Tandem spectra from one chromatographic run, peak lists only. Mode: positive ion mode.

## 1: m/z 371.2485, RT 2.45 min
strong (>30%): 133.0860 177.1121
medium (5-30%): 131.0770 132.1010 136.0769 213.0934 231.0953 283.1748 286.1006 294.1671 303.1301 309.1933 319.2309 326.1630 327.2003 334.1719 339.1366 346.8764 347.0134 351.8969 354.1962 369.1632

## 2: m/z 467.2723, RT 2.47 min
strong (>30%): 110.0736 119.0629 120.0755 126.0526 147.0123 167.0732 178.0862 187.0743 214.1280 243.0876 267.1172 293.1758 294.1775 364.8742 405.2310 406.1200 416.7054 434.4100 447.2625 457.9933 460.7311 461.2412

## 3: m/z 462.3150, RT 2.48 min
strong (>30%): 133.0854 445.2632
medium (5-30%): 102.0910 115.0855 120.0673 147.0775 177.1125 189.0947 189.1194 233.1394 247.1384 261.1405 263.1258 298.6719 310.0972 352.0502 357.2112 401.2415 422.2106 446.2246 446.2649 448.9545

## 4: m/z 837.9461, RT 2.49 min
strong (>30%): 171.1087 230.1180 231.1006 239.1782 284.2001 313.1482 398.2397 427.1888 439.1877 500.2525 507.2225 522.2426 547.2467 601.2835 613.3362 710.3877 711.3840 758.2595 797.3358 829.4113 831.5875 836.0291

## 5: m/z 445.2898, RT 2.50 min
strong (>30%): 265.1448
medium (5-30%): 123.0770 135.1139 143.0869 147.0823 173.0861 193.0871 199.0678 214.1455 221.0697 229.1211 233.1432 247.1308 248.1376 251.1520 266.1467 267.1484 270.1085 312.1030 357.2132 399.4208 437.7357

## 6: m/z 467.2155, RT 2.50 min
strong (>30%): 116.0695 120.0803 136.0746 138.9867 157.0917 208.0591 226.1085 234.1154 255.1407 267.1479 295.1500 296.1653 334.1501 340.6945 392.2059 414.2493 423.0236 445.2630 450.1766 455.0746 461.7406 465.2302

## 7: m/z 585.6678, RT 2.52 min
strong (>30%): 110.0701 129.1022 171.0725 203.0634 337.1180 425.7226 451.2513 465.2762 481.7409 541.1750 556.8972 565.9608 579.1429 583.2932
medium (5-30%): 156.1015 186.0368 338.1014 390.2200 413.2524 433.2254 561.8392 571.6080

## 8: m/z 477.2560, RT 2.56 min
strong (>30%): 93.0403 129.0975 133.0485 142.0623 145.0949 150.0805 150.0995 187.0851 210.1320 213.0936 214.1339 217.1556 230.0811 235.1052 238.1482 242.1906 250.0755 259.0843 277.0995 295.1102 361.1582 475.1879

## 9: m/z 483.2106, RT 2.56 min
strong (>30%): 136.0723 137.0551 173.0939 179.0931 192.1388 207.0997 254.1161 255.1328 275.1275 301.1854 313.1938 315.1243 332.2342 389.1017 393.7234 411.2202 415.2659 441.2199 455.7538 472.7381

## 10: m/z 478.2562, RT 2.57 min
strong (>30%): 106.0499 109.0290 115.0390 120.0782 136.0770 137.0569 154.1232 158.1251 162.0746 183.0821 189.0509 191.1065 194.1004 204.1213 235.0839 248.1019 259.1131 263.1309 295.0999 309.1263 337.1079 402.0834

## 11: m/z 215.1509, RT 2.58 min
strong (>30%): 154.1216 172.1323
medium (5-30%): 94.9795 109.0602 109.1030 136.1095 137.0980 138.0952 155.1238 159.0415 160.0661 167.9510 169.1667 173.1341 174.1129 179.1091 180.1003 181.0487 193.1018 197.1216 200.1155 213.1180

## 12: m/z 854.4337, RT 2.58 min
strong (>30%): 120.0772 202.0837 216.1377 220.1041 231.1318 244.1066 299.0937 300.1030 307.1274 438.2557 483.9741 523.2289 540.1934 552.9542 565.9471 575.2089 607.3047 732.3431 753.4875 802.2330 828.3970 830.8308

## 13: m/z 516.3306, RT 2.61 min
strong (>30%): 499.2754
medium (5-30%): 98.0243 111.0440 132.0806 133.0846 155.0688 176.0992 181.0968 214.0495 225.1649 251.1346 267.1553 271.1130 291.1267 305.1591 306.1625 350.1874 411.2272 452.9610 500.2762 501.2869 514.7927

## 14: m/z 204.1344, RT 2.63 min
strong (>30%): 158.1176
medium (5-30%): 86.0973 90.0576 102.0576 132.1019 143.1068 159.1204 181.0701 185.9339 188.0708 202.0454
weak (<5%): 110.0757 123.0549 124.9634 131.0862 139.0102 142.0197 145.0015 151.0582 158.0151 173.1148 178.9601

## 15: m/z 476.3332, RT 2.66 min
strong (>30%): 459.2800
medium (5-30%): 133.0851 177.1119 221.1370 265.1651 460.2836
weak (<5%): 309.1920 327.2032 371.2329 372.2333 415.2567 461.2843

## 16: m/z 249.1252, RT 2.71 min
strong (>30%): 115.0503 120.0848 121.0694 122.0822 128.0631 141.0707 156.0570 157.0666 157.0994 161.0941 169.0753 172.0545 187.0755 189.0873 204.0747 219.0959 221.1174 224.9324 229.1684 231.1028 233.1160 234.1644

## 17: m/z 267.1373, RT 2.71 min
strong (>30%): 249.1133
medium (5-30%): 91.0562 105.0735 115.0536 116.0611 132.0556 143.0500 144.0532 161.0992 171.0457 173.1333 178.1473 182.0722 187.0755 189.1249 207.0626 225.1501 226.1058 237.0268 249.0845 250.1148 265.1385

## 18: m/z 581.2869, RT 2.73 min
strong (>30%): 115.0536 189.0921 207.0397 249.1130 291.1337 310.1604 337.1151 365.1360 527.9970
medium (5-30%): 102.0489 137.0599 179.0507 189.0429 209.2052 226.1147 249.0864 252.8470 265.1454 279.0959 323.1400 339.1005 523.2065

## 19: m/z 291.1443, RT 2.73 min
strong (>30%): 101.0232 115.0387 123.1112 126.0463 129.0479 133.0872 136.0632 138.0602 139.0478 166.0535 174.1471 178.9975 186.0874 190.0639 212.0850 223.1469 235.0902 237.1003 238.9161 241.1431 267.1921 283.1504

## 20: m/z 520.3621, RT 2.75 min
strong (>30%): 503.3076 504.3098
medium (5-30%): 133.0859 177.1121 219.0989 221.1375 265.1647 309.1895 505.3137
weak (<5%): 131.0840 178.1164 239.1454 284.1780 327.2041 353.2147 371.2258 372.2413 397.2476 415.2556 459.2776 504.2537

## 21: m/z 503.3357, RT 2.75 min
strong (>30%): 133.0857 177.1124 221.1371
medium (5-30%): 131.0692 134.0884 175.0962 265.1639 283.1767 309.1916 327.2005 353.2162 371.2306 415.2557 416.2601 459.2816 460.2815
weak (<5%): 178.1175 223.1543 239.1463 266.1678 310.1943 397.2440

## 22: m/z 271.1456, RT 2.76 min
strong (>30%): 102.0689 131.9892 139.0527 158.9615 166.0958 183.0767 189.0420 227.1067 233.0670 249.1614 251.0790 260.1093 269.1388
medium (5-30%): 113.0386 133.0649 161.0638 170.1570 174.0814 190.0360 207.0535 209.1130 263.1447

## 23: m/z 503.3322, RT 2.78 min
strong (>30%): 133.0860 177.1118
medium (5-30%): 175.0968 178.1127 219.1221 221.1391 265.1644 309.1929 371.2279 459.2841
weak (<5%): 131.0699 134.0885 222.1421 239.1512 267.1614 283.1750 284.1791 310.1889 328.2020 397.2480 416.2456 460.2788

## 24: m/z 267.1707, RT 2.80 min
strong (>30%): 95.0453 95.0822 101.0569 111.0456 127.0791 144.0907 173.0650 180.1321 185.0132 187.1013 190.1102 193.1431 194.0892 197.0447 204.1318 212.1194 225.0066 225.0364 249.1526 259.0969 265.1055 265.1366

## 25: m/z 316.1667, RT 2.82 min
strong (>30%): 149.0597 177.1111 230.1084 252.1237 305.1577 314.1395
medium (5-30%): 99.0426 129.0501 129.0998 130.0639 133.0861 211.1073 221.1110 227.1801 231.1146 241.1367 274.1386 283.1480 298.0914 301.1472 302.1591 306.1580

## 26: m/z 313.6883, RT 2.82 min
strong (>30%): 133.0848 149.0587 274.1412 305.1598
medium (5-30%): 105.0333 120.0803 138.0461 152.0618 177.1124 186.0887 189.0482 208.0975 219.1241 233.0711 247.1007 252.1259 277.1011 278.1002 287.1504 294.1664 306.1535 307.1666

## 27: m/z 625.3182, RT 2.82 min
strong (>30%): 110.0675 112.0852 119.0867 121.0736 129.0659 137.0582 167.0889 197.0748 229.1106 251.1866 257.0497 268.0700 329.0961 429.2539 471.8825 534.6461 535.3680 564.6186 578.1245 595.5637 621.6110 623.2355

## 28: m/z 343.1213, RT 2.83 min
strong (>30%): 181.0500
medium (5-30%): 105.0316 140.0456 145.0489 155.0674 163.0744 182.0536 199.0625 325.0899
weak (<5%): 97.0285 125.0268 127.0364 137.0179 138.0302 141.0499 177.0873 185.1666 265.0642 270.0626 313.1001 327.0974 340.7130

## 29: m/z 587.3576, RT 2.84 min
strong (>30%): 585.2878
medium (5-30%): 113.0591 133.0854 155.0717 177.1131 181.0460 195.1198 217.1046 221.1351 239.1505 261.1267 263.1579 283.1778 303.1379 349.1814 419.2212 437.2337 481.2596 499.2693 543.3063 585.3798
weak (<5%): 235.0717

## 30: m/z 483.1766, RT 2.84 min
strong (>30%): 181.0495
medium (5-30%): 123.0351 153.0523 182.0536 191.0737 199.0594 231.0635 241.0731 283.0786 325.0866 343.1004 481.2617
weak (<5%): 95.0493 110.0373 124.0494 135.0399 145.0518 207.0717 235.1206 417.0626 464.3120 469.2905

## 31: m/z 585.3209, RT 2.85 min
strong (>30%): 110.0735 121.0386 173.0781 177.1090 182.0799 185.1214 185.1701 252.1547 267.1429 273.1194 283.6879 293.1416 338.2000 393.2262 410.0919 437.2338 440.2554 456.2416 483.9474 521.2339 532.8911 583.3051

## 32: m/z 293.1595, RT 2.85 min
strong (>30%): 100.9870 105.0326 123.1166 124.9989 130.9997 139.0493 143.0854 174.0708 176.0120 177.1163 188.1037 189.0412 233.0680 241.1458 251.0813 251.1312 262.1267 263.1549 274.1685 277.0923 285.1623 291.1231

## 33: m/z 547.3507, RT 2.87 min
strong (>30%): 133.0853 177.1110 221.1388
medium (5-30%): 117.0926 131.0703 134.0883 175.0933 178.1149 222.1380 223.1547 262.1300 265.1623 283.1693 309.1908 327.1959 371.2271 415.2518 441.2683 459.2899 463.5067 503.3041 529.3403

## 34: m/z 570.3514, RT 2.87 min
strong (>30%): 219.1003 361.1654 555.2236
medium (5-30%): 112.1020 133.1016 183.1089 209.9274 215.0832 237.1306 250.1006 259.0938 306.0942 319.1079 337.0931 409.6573 419.1276 494.7622 506.4612 507.2176 514.4838 544.2923 552.0472

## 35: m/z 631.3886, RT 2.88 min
strong (>30%): 133.0855 177.1114 221.1394 261.1341 287.1492 305.1602 349.1841
medium (5-30%): 178.1170 195.1176 217.1089 243.1272 265.1639 283.1732 309.1962 331.1735 393.2131 419.2241 437.2366 482.2752 525.2913 543.2989 587.3213

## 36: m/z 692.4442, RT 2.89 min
strong (>30%): 675.3875
medium (5-30%): 129.0523 133.0837 150.0945 175.0954 181.0513 213.0848 219.0111 256.9732 269.0768 279.1588 293.1179 354.1945 500.2033 540.7313 545.7777 600.3134 602.3416 605.4048 631.6641 646.1167 686.6989

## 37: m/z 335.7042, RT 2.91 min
strong (>30%): 316.1783 327.1706 327.6727
medium (5-30%): 133.0863 134.0882 177.1138 208.1018 230.1183 233.0621 241.1367 252.1252 274.1374 283.1503 296.1537 303.1414 316.6793 318.1555 324.6911 325.1909 328.1676 331.1645 333.2218

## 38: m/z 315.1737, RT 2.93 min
strong (>30%): 149.0594 175.1001 196.0895 233.0690 277.0922 313.1439
medium (5-30%): 105.0353 174.0708 183.0766 189.0416 205.0909 218.0969 234.0698 235.0771 240.1127 242.1441 249.1208 255.0295 279.1421 294.1808 296.6856 306.2090

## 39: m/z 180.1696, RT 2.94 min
strong (>30%): 107.0705 154.0762 163.1330
medium (5-30%): 101.0951 119.0559 126.0427 128.0603 131.0361 145.0178 163.0255 164.1365 169.1008 175.0670
weak (<5%): 101.0470 108.0755 113.0331 126.0681 132.0622 145.1180 153.0680 160.0948 165.1410

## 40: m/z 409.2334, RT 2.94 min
strong (>30%): 247.0846 265.0948
medium (5-30%): 99.0425 113.0266 120.0825 131.0353 133.0993 143.0521 147.0327 154.9758 157.0559 185.1150 193.0733 201.0763 219.0902 248.0891 255.0740 281.1720 291.0892 322.1432 328.6705 363.2036

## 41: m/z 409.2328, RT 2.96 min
strong (>30%): 113.0258 247.0853
medium (5-30%): 130.0298 131.0368 179.0238 201.0797 211.1736 217.0499 224.0295 241.1241 245.1325 248.0859 254.0873 259.1416 265.0954 282.1328 313.1151 363.2025 383.1281 387.2799 392.2176 407.2302

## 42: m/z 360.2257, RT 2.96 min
strong (>30%): 133.0873 349.1844 349.6849 357.6690
medium (5-30%): 163.0758 164.0771 173.0820 174.0813 197.1089 217.1092 233.0700 262.1106 263.1434 296.1549 343.1593 347.1657 350.7454 357.1610 357.7579 358.1675 358.2695 358.6585

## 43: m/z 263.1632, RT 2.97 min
strong (>30%): 125.0965 171.1003 182.1056 189.1104 227.1275 228.1307 245.1421
medium (5-30%): 97.0973 107.0834 117.0668 125.1190 135.0854 143.1021 154.0816 169.1201 177.0952 190.1176 191.1177 207.0959 209.1548 235.0648 246.1389

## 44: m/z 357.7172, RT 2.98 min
strong (>30%): 349.1844 349.6858
medium (5-30%): 197.1104 205.0865 227.1740 261.1317 274.1444 331.1711 338.1927 338.6936 340.1811 346.7049 347.1690 347.2135 347.7097 350.1840 355.7666
weak (<5%): 100.1108 133.0841 219.1280 307.1840 327.6693

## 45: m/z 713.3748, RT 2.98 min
strong (>30%): 137.0830 258.1378 268.0895 277.0997 304.1183 379.0880 438.7635 484.6740 539.1145 550.2084 558.2824 629.8816 646.0460 647.4263 677.7929 679.5850

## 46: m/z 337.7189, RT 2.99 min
strong (>30%): 318.1938 329.1870 329.6873
medium (5-30%): 133.0850 134.0890 144.0756 166.0897 177.1113 188.1045 196.0864 210.1158 232.1283 241.1337 254.1426 263.1508 276.1563 285.1609 307.1756 318.6989 326.7124 327.2108 330.1924

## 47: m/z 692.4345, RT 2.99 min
strong (>30%): 675.3829 676.3830
medium (5-30%): 113.0492 133.0856 151.0998 159.0766 177.1104 207.1025 235.0961 259.1355 265.1589 299.1660 349.1911 475.6865 481.2748 544.6544 576.3525 601.2932 631.3296 635.3892 677.3823 690.4031

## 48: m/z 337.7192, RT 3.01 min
strong (>30%): 329.1867 329.6891
medium (5-30%): 124.0782 133.0861 144.0758 166.0882 177.1123 188.1018 207.0499 210.1173 221.1445 232.1283 254.1437 277.0966 318.1939 318.6982 326.7054 327.2063 330.1897
weak (<5%): 185.1147 233.0717 319.2009

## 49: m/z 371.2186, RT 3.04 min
strong (>30%): 133.0859 360.2074 360.7097
medium (5-30%): 99.0437 177.1118 208.1006 217.1038 219.1233 230.1134 241.1364 252.1261 263.1492 274.1409 285.1621 296.1505 305.1555 307.1746 347.1716 349.1846 361.2113 368.7208 369.2197

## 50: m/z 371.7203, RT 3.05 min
strong (>30%): 133.0869 177.1107 230.1149 274.1417 360.7074
medium (5-30%): 99.0416 186.0857 188.1008 208.1006 209.1552 217.1033 231.1165 241.1336 252.1299 283.1758 296.1530 305.1570 318.1612 331.1729 349.1793 361.2055 369.7210

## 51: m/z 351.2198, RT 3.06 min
strong (>30%): 133.0862 177.1128 188.1028 221.1384 340.2095 340.7107
medium (5-30%): 102.0668 134.0903 144.0766 155.0986 166.0900 199.1242 210.1163 232.1290 243.1522 254.1421 265.1666 276.1522 341.2118 348.7233 349.2221
weak (<5%): 309.1908

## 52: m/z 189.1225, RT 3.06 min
strong (>30%): 125.0959 171.1027
medium (5-30%): 91.0566 97.1004 107.0860 109.1059 126.1013 135.0818 153.0927 167.9742 172.1054
weak (<5%): 123.1190 143.1094 160.1165 163.9404 167.0530 187.1169

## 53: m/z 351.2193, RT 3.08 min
strong (>30%): 133.0858 166.0907 177.1126 188.1037 340.2102 340.7109
medium (5-30%): 102.0665 144.0760 155.1002 199.1249 210.1177 221.1385 232.1303 243.1515 254.1406 265.1636 276.1608 318.1953 329.6915 341.2128 348.7242 349.2163

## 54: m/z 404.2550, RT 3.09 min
strong (>30%): 393.2097 393.7129
medium (5-30%): 133.0849 177.1136 219.1215 252.1267 274.1385 296.1540 349.1845 371.2023 394.2141 394.7160 401.7234 402.2224
weak (<5%): 99.0428 285.1626 305.1582 318.1642 331.1731 392.1959 401.1929 402.7252

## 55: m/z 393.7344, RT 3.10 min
strong (>30%): 111.0429 133.0852 252.1273 274.1404 382.2198 382.7225 383.2232 391.2331
medium (5-30%): 177.1117 208.1006 230.1130 241.1319 261.1266 263.1483 296.1540 318.1660 347.1682 349.1855 371.1961 390.7341 391.1964 391.7345

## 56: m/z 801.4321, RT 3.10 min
strong (>30%): 111.0373 191.1012 200.0395 213.0906 267.1398 270.9422 286.0470 299.0739 323.1147 324.1591 337.1005 356.0979 401.6847 408.0775 489.0960 490.2707 498.2468 614.1486 639.3575 689.6666 724.7335 784.5981

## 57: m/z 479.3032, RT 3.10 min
strong (>30%): 111.0435 133.0868 139.0477 164.0752 184.1084 188.1254 213.0442 243.1179 250.1447 281.1487 327.1964 404.7028 426.2499 435.2538 438.2139 457.2649 457.7805 468.2525 476.2459 476.7672 476.9447 477.2776

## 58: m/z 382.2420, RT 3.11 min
strong (>30%): 133.0857 373.2132 373.7149
medium (5-30%): 166.0907 177.1118 197.1106 210.1174 219.1219 232.1296 241.1354 254.1414 263.1494 285.1616 327.2019 362.2221 362.7228 370.7349 371.1960 371.2364 371.7002 371.7362 374.2155

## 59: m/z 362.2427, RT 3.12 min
strong (>30%): 133.0859 155.0984 177.1122 199.1250 221.1384 243.1510 265.1636
medium (5-30%): 102.0675 124.0794 134.0881 146.0935 163.0758 197.1094 200.1265 239.1462 241.1314 287.1859 309.1920 318.1940 340.2088 360.2045 360.7097

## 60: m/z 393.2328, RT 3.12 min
strong (>30%): 133.0853 382.2203 382.7200 390.7343 391.2367
medium (5-30%): 99.0406 175.0971 208.1028 219.1215 230.1145 241.1369 252.1224 262.1462 263.1480 274.1394 285.1586 296.1513 329.6987 349.1799 383.2239 390.6781 391.1989

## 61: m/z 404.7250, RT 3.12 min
strong (>30%): 393.2105 393.7116 402.7195
medium (5-30%): 174.0840 186.9438 217.0677 217.1087 219.1148 230.1173 261.1353 271.1059 274.1372 307.1772 347.1697 350.2000 386.7718 394.2098 394.7080 401.6888 401.7339 402.2232 402.7734

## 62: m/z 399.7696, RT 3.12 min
strong (>30%): 382.2208 390.7326 391.2336 393.2133 393.7126
medium (5-30%): 99.0426 129.0583 133.0849 177.1116 237.0977 261.1310 303.1413 305.1573 340.1790 362.2358 371.1960 379.1848 380.2418 382.7217 383.2314 394.2138 398.1860

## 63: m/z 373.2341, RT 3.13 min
strong (>30%): 133.0855 177.1116 362.2222 362.7249
medium (5-30%): 144.0769 155.0999 166.0895 188.1021 199.1249 210.1153 221.1384 232.1284 243.1515 254.1419 265.1638 276.1537 340.2069 351.2018 363.2240 370.7357 371.2316 371.7298

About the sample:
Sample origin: Homo sapiens
Acquired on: maXis
Run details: material: skin swab
Title: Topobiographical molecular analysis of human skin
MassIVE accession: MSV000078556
